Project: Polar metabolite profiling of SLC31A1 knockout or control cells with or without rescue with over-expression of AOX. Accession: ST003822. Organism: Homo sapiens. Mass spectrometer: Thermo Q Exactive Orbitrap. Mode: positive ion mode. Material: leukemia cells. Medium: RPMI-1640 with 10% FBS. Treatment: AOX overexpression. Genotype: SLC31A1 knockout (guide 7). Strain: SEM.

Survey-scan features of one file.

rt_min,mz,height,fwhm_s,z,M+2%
18.01,486.838,1.1e7,26,1,3
18.01,464.881,6.3e6,28,1,-
18.01,654.826,5.1e6,25,-,-
18.01,548.866,4.5e6,28,-,-
18.01,252.928,4.4e6,32,1,-
18.01,658.771,3.1e6,25,-,-
18.01,906.771,2.5e6,23,-,-
18.01,698.760,1.1e6,25,-,-
18.01,316.920,7.3e5,25,-,-
18.01,954.678,7.2e5,23,-,-
18.01,979.762,6.9e5,22,-,-
18.01,356.912,5.6e5,19,-,-
18.01,866.753,5.1e5,25,-,-
18.01,926.782,4.9e5,23,-,-
18.03,570.845,6.1e6,26,-,-
18.03,526.883,4.9e6,28,1,5
18.03,632.843,4.6e6,25,1,-
18.03,716.825,3.9e6,28,1,-
18.03,800.806,2.4e6,26,-,-
18.03,884.788,2.3e6,25,-,-
18.03,694.842,2.0e6,23,1,-
18.03,610.861,2.0e6,25,1,-
18.03,769.804,1.1e6,20,-,-
18.03,833.781,5.9e5,23,1,-
18.03,862.805,5.3e5,23,-,-
18.03,946.786,4.7e5,20,-,-
18.03,625.782,4.6e5,10,-,-
18.03,250.949,4.2e5,26,-,-
18.05,128.949,1.8e6,7,-,-
18.05,804.753,1.3e6,25,-,-
18.05,727.816,9.6e5,22,-,-
18.05,950.732,6.4e5,22,-,-
18.05,729.789,5.4e5,20,-,-
18.08,128.949,2.5e6,20,-,-
18.08,742.754,8.3e5,22,-,-
18.08,937.774,8.0e5,20,-,-
18.08,791.787,7.1e5,19,-,-
18.08,895.780,7.0e5,25,-,-
18.08,442.900,5.5e5,28,-,-
18.08,655.830,5.0e5,23,-,-
